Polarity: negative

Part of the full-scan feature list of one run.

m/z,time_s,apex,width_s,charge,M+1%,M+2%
887.664,972,9.9e1,7,-,-,-
682.537,972,3.7e1,4,-,-,-
349.232,972,3.6e1,4,-,-,-
777.400,972,3.2e1,2,-,-,-
321.219,972,2.8e1,11,-,-,-
707.521,972,2.8e1,5,-,-,-
776.409,973,3.3e1,6,-,-,-
135.898,973,2.5e1,6,-,-,-
715.503,973,5.0e1,8,-,-,-
485.283,973,4.9e1,4,-,-,-
972.482,973,4.6e1,5,-,-,-
899.659,973,3.1e1,3,-,-,-
796.382,973,2.2e1,4,-,-,-
833.622,974,7.6e1,7,-,-,-
136.888,974,6.4e1,5,-,-,-
325.182,974,6.1e1,4,-,-,-
848.616,974,4.9e1,14,-,-,-
902.641,974,4.6e1,5,-,-,-
101.933,974,3.2e1,6,-,-,-
293.175,974,3.2e1,8,-,-,-
483.327,974,2.8e1,6,-,-,-
774.584,974,2.2e1,5,-,-,-
902.655,974,4.9e1,7,-,-,-
700.517,974,4.2e1,2,-,-,-
705.495,974,3.4e1,3,-,-,-
958.468,974,2.5e1,3,-,-,-
627.437,975,1.0e2,8,-,-,-
164.835,975,6.0e1,4,-,-,-
144.920,975,3.1e1,9,-,-,-
944.652,975,1.8e1,4,-,-,-
264.165,975,1.7e1,8,-,-,-
947.629,975,1.6e1,4,-,-,-
199.804,975,1.1e2,18,-,-,-
917.655,975,6.9e1,5,-,-,-
223.800,975,4.4e1,3,-,-,-
716.509,975,2.9e1,6,-,-,-
153.869,975,2.8e1,7,-,-,-
739.546,975,2.6e1,4,-,-,-
888.654,976,6.3e1,3,1,71,-
861.624,976,3.8e1,9,-,-,-
468.328,976,3.7e1,4,-,-,-
844.605,976,2.4e1,5,-,-,-
862.597,976,2.0e1,5,-,-,-
855.624,976,1.9e1,6,-,-,-
833.633,976,8.1e1,17,-,-,-
777.601,976,3.7e1,6,-,-,-
949.631,976,2.3e1,4,-,-,-
931.639,977,3.7e1,7,-,-,-
717.513,977,2.9e1,9,-,-,-
866.581,977,3.9e1,5,-,-,-
219.847,978,9.3e1,11,-,-,-
872.666,978,5.9e1,9,-,-,-
325.186,978,4.7e1,4,-,-,-
144.926,978,2.5e1,5,-,-,-
172.829,978,2.0e1,5,-,-,-
656.521,978,5.7e1,2,-,-,-
571.376,978,2.4e1,4,-,-,-
170.830,978,1.9e1,4,-,-,-
637.513,979,1.5e1,4,-,-,-
714.483,979,9.3e1,8,-,-,-
918.653,979,4.8e1,11,-,-,-
899.650,979,4.4e1,5,-,-,-
874.635,979,4.3e1,10,-,-,-
667.512,979,4.3e1,7,-,-,-
466.341,979,3.9e1,5,-,-,-
844.593,979,2.5e1,6,-,-,-
916.656,980,6.8e1,19,-,-,-
630.408,980,4.1e1,6,-,-,-
829.609,980,3.9e1,3,-,-,-
755.483,980,3.3e1,5,-,-,-
802.573,980,2.6e1,4,-,-,-
827.596,980,2.2e1,6,-,-,-
199.805,980,1.1e2,20,-,-,-
451.332,980,9.7e1,12,-,-,-
221.839,980,6.9e1,16,-,-,-
951.624,980,2.5e1,4,-,-,-
695.530,981,4.2e1,4,-,-,-
877.633,981,3.7e1,6,-,-,-
221.843,981,6.7e1,11,-,-,-
700.506,981,5.3e1,7,-,-,-
803.571,981,4.3e1,8,1,57,-
144.922,981,3.4e1,12,-,-,-
801.568,981,3.4e1,4,-,-,-
713.192,981,2.4e1,5,-,-,-
698.512,982,7.1e1,27,-,-,-
795.610,982,3.1e1,8,-,-,-
591.445,982,2.5e1,4,-,-,-
806.591,982,2.3e1,5,-,-,-
611.467,982,2.2e1,4,-,-,-
797.376,982,1.6e1,3,-,-,-
656.511,982,6.5e1,4,-,-,-
682.525,982,6.2e1,5,-,-,-
956.500,982,3.0e1,5,-,-,-
825.566,982,1.6e1,5,-,-,-
727.515,983,6.4e1,3,-,-,-
452.342,983,3.9e1,4,-,-,-
737.544,983,2.0e1,4,-,-,-
606.179,983,2.0e1,5,-,-,-
127.871,983,1.8e1,8,-,-,-
178.840,983,1.7e1,4,-,-,-
